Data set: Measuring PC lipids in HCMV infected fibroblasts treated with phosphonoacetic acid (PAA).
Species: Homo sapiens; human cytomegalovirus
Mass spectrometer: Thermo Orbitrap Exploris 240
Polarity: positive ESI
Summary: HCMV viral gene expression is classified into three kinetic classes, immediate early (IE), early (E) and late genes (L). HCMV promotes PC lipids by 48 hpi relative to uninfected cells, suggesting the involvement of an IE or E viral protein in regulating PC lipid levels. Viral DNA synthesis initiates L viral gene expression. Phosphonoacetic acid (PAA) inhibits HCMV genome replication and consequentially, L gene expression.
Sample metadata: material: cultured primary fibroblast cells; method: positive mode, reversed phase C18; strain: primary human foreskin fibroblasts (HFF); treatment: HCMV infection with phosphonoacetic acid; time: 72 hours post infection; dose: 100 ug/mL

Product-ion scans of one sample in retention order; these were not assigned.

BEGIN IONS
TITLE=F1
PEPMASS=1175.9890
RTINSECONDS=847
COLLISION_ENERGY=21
134.018 3
332.041 3
413.266 100
470.263 3
531.385 3
924.161 3
987.871 4
END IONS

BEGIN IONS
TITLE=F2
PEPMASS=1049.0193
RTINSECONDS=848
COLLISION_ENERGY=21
125.019 6
314.188 7
347.002 5
513.535 7
760.630 6
1049.021 100
END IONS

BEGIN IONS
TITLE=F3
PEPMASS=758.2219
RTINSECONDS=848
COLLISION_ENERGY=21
122.022 3
149.045 7
150.180 2
184.074 5
221.084 7
225.043 3
239.095 3
267.300 3
281.051 11
299.062 25
341.018 6
355.069 12
359.029 10
415.036 12
429.088 13
503.108 14
692.535 3
758.221 100
END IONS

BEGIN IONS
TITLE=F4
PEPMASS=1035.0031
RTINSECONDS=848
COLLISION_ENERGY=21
142.242 7
157.817 6
183.697 6
283.643 7
730.674 7
1035.005 100
END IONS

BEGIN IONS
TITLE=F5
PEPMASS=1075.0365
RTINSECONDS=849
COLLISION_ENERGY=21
418.255 3
435.869 3
623.716 3
685.434 9
751.258 3
1075.034 100
END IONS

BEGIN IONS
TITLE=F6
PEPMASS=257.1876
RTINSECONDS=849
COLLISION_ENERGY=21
52.001 1
69.048 1
87.916 1
96.092 1
126.861 1
155.002 1
195.013 3
196.006 1
257.188 100
END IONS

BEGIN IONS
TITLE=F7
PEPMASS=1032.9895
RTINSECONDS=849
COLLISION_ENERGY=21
533.796 2
551.151 2
689.253 2
793.908 2
866.507 2
1032.990 100
END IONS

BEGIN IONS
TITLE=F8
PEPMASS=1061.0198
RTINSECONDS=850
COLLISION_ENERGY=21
542.930 4
1061.020 100
END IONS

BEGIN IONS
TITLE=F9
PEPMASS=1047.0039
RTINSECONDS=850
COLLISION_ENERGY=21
205.221 3
501.261 4
531.976 4
790.269 4
1047.005 100
END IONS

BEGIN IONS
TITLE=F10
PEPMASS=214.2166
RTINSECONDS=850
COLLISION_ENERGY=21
141.001 2
154.159 30
158.027 3
207.044 2
214.217 100
END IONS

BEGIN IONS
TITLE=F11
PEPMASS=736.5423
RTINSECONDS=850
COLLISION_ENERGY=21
85.910 3
105.094 3
126.144 3
189.898 3
279.236 3
399.055 3
495.264 5
551.328 8
607.392 13
663.450 14
674.565 3
736.543 100
END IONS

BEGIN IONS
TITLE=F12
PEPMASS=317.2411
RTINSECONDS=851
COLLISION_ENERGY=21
102.128 100
140.965 10
173.958 11
END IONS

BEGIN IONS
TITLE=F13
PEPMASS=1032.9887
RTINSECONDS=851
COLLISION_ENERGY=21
112.738 96
117.402 94
119.809 98
146.500 98
173.721 100
174.445 90
195.423 97
209.287 100
217.012 99
257.355 94
306.721 96
325.421 100
863.072 99
END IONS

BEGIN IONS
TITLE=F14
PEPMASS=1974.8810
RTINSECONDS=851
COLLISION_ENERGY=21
163.108 100
184.545 81
229.771 81
246.482 89
281.070 80
361.336 77
624.437 85
705.563 82
998.794 81
END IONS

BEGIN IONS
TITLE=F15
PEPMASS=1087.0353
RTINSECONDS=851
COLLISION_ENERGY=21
282.927 8
624.709 8
990.586 8
1087.035 100
END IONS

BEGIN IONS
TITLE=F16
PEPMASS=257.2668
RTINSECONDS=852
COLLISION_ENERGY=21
55.901 1
144.158 1
183.985 1
195.012 3
196.005 1
257.267 100
END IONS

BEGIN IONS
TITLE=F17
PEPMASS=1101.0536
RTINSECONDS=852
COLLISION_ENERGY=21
137.844 3
200.239 3
319.166 3
438.094 3
528.907 3
1101.052 100
END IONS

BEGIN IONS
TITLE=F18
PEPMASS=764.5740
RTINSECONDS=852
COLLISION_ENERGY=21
102.128 100
764.574 35
END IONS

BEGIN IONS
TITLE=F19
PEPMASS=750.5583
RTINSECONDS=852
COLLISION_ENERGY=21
88.112 100
750.558 54
END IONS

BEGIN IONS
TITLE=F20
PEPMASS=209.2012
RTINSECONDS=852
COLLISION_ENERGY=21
149.023 4
209.201 100
END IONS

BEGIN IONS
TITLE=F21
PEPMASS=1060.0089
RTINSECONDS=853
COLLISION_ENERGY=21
202.066 5
249.163 3
399.230 2
466.466 2
513.070 3
972.736 3
1060.009 100
END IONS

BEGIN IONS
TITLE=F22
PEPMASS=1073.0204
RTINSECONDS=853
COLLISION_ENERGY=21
142.947 4
149.012 4
239.001 4
345.178 4
446.141 4
633.195 4
654.777 4
700.101 5
762.888 4
915.465 5
922.053 4
1059.515 4
1073.021 100
END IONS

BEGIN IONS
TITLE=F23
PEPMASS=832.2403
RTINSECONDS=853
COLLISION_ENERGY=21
170.154 11
202.090 12
204.127 7
221.083 9
225.043 7
232.948 8
262.970 8
281.052 9
299.062 28
347.336 7
355.070 54
359.028 8
410.811 7
415.039 11
415.202 7
417.063 7
429.088 9
696.841 9
832.237 100
END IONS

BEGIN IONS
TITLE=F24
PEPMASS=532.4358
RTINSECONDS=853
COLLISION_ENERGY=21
75.903 27
142.123 100
157.960 27
193.938 22
202.090 37
249.750 27
264.717 23
334.877 27
350.754 24
432.906 30
END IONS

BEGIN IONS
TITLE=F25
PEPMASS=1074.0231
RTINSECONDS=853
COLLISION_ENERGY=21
131.063 5
233.959 6
289.054 6
476.883 6
520.054 6
781.236 7
855.280 6
960.759 8
1074.024 100
END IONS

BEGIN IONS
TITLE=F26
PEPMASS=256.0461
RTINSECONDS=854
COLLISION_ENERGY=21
88.076 8
125.107 7
194.009 62
256.046 100
END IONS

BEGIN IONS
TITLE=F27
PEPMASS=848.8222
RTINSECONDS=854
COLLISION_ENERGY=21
107.053 60
156.131 60
186.185 100
285.704 76
391.845 60
501.479 65
547.917 67
573.381 61
END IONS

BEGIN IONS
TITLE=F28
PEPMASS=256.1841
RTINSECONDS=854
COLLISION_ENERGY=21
88.076 1
125.107 1
194.009 4
256.184 100
END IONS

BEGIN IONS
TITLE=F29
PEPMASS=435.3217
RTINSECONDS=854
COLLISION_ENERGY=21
73.462 24
116.824 23
435.325 100
END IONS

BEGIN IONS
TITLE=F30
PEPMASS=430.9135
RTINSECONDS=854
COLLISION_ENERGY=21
60.081 7
64.977 13
91.007 3
117.037 3
127.830 4
135.960 3
142.815 4
158.964 100
173.028 3
193.066 3
294.940 3
311.295 3
324.299 3
385.280 3
408.274 3
430.913 16
END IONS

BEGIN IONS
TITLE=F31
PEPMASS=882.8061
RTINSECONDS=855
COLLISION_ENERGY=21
142.160 20
153.894 18
202.090 30
291.721 19
315.284 19
369.351 100
517.315 20
572.400 24
743.892 22
882.813 52
END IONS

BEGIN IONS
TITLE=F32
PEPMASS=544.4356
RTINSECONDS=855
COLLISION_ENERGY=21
62.934 45
131.034 51
158.964 100
185.869 55
227.083 80
280.280 47
302.923 61
330.706 51
358.033 57
388.689 57
443.044 59
END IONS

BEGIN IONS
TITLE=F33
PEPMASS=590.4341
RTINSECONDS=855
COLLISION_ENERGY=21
102.128 100
104.005 18
107.050 15
163.888 18
590.436 24
END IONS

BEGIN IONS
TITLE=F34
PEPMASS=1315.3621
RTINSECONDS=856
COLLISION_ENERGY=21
221.084 25
223.064 6
223.165 5
225.043 12
239.095 15
281.052 23
285.009 6
295.103 11
299.061 23
300.062 5
341.019 10
355.070 43
356.070 21
357.068 10
359.028 12
371.103 9
402.792 5
429.088 19
430.088 11
438.135 5
632.290 6
1315.357 100
END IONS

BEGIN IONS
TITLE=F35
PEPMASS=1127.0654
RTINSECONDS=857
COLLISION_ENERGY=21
140.867 12
246.152 11
289.127 12
706.032 10
926.488 11
942.197 12
956.407 13
957.803 11
1120.318 12
1127.068 100
END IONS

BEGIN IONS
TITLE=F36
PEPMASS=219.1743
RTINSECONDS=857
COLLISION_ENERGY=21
76.035 2
109.053 2
125.923 2
185.185 2
219.174 100
END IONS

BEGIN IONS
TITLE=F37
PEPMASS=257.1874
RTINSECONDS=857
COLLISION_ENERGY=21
59.081 1
82.873 1
161.984 1
195.013 4
257.188 100
END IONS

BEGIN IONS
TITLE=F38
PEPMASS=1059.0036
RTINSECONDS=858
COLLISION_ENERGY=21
201.037 87
479.689 82
624.992 84
1033.446 100
END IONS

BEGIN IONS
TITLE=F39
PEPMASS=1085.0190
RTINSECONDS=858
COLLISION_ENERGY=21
386.052 9
524.322 9
598.388 9
637.929 9
843.085 9
846.091 9
1085.016 100
END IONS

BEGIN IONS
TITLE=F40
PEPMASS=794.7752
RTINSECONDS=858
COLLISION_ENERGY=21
132.139 24
157.893 14
285.289 13
315.985 12
369.351 100
END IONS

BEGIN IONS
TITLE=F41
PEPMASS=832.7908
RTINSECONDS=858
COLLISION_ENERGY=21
158.964 13
170.154 9
221.085 15
225.043 12
239.095 13
275.028 9
281.052 17
285.010 9
299.061 29
320.997 10
326.674 10
355.069 100
356.071 17
359.030 15
369.351 73
395.838 10
415.037 17
426.463 9
429.090 13
472.707 9
797.804 10
798.751 10
END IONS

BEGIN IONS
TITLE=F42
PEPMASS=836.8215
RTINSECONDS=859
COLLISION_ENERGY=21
102.128 77
156.138 87
172.169 100
307.953 77
473.981 90
557.829 75
625.004 100
743.969 85
END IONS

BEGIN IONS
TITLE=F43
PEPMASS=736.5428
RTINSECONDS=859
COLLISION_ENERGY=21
223.796 3
270.874 4
385.137 4
495.267 4
497.231 3
551.330 11
607.392 11
663.453 20
736.543 100
END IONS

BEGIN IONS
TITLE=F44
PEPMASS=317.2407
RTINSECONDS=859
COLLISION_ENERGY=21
56.020 9
64.977 10
71.074 9
102.029 9
102.128 100
135.987 9
234.046 9
248.048 11
END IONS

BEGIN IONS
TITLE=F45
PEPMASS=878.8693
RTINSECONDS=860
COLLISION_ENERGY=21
102.128 100
216.197 32
238.004 30
409.482 31
END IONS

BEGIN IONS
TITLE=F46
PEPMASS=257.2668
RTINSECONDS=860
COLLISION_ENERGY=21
57.954 1
93.880 1
139.003 1
145.923 1
163.089 1
182.933 1
195.013 3
196.005 2
257.267 100
END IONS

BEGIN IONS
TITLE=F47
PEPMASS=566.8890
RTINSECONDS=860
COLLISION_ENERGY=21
73.009 25
94.023 25
98.969 23
104.114 22
109.987 24
133.868 28
158.964 100
207.233 22
282.280 33
282.299 42
283.283 60
299.305 28
300.309 33
311.313 62
327.336 49
328.340 54
329.321 23
430.913 75
END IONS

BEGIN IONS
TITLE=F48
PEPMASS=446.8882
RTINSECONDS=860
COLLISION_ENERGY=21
56.057 38
149.023 54
174.938 100
194.859 43
279.040 41
END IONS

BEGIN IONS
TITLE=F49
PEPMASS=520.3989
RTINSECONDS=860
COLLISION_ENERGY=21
56.993 83
139.924 78
162.963 74
251.230 70
267.991 100
444.302 74
457.729 72
506.222 69
END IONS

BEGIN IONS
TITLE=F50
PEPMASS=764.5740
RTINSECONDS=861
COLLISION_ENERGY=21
102.128 100
764.574 34
END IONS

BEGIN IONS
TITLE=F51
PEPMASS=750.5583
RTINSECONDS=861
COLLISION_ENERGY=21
88.112 100
750.558 54
END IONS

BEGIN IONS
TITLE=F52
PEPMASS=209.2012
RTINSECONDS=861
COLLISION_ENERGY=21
149.023 5
167.034 1
209.201 100
END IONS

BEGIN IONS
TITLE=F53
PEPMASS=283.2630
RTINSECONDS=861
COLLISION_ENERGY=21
89.060 14
210.905 7
283.263 100
END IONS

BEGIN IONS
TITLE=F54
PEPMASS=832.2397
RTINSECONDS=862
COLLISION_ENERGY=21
97.044 6
105.014 6
109.101 5
143.872 5
221.084 11
239.095 14
239.237 8
267.268 8
281.052 8
299.063 10
355.070 45
365.356 5
429.088 7
434.287 6
635.917 6
832.238 100
END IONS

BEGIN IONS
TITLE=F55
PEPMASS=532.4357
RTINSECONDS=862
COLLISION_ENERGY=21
142.123 100
142.159 36
151.994 37
182.887 33
262.207 32
344.932 32
END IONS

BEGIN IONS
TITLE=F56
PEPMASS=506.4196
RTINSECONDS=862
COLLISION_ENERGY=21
83.898 81
114.156 77
116.107 100
185.036 81
194.221 83
211.050 83
285.811 79
424.063 71
END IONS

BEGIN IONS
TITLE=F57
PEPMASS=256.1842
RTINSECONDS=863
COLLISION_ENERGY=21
88.076 1
125.107 1
194.009 5
256.184 100
END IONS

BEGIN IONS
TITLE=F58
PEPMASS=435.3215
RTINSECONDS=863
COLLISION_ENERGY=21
62.032 35
84.089 37
213.124 31
322.836 36
435.323 100
END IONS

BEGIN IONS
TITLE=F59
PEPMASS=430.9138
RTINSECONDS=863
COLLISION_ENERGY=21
59.065 3
60.081 5
64.978 10
65.069 3
77.918 3
78.941 4
158.964 100
311.294 4
320.109 4
356.305 3
430.917 15
END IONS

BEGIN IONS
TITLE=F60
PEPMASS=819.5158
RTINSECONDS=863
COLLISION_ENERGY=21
107.995 66
112.913 68
114.091 82
156.137 78
156.175 100
262.939 82
326.658 81
478.915 82
667.001 86
703.286 71
753.810 84
END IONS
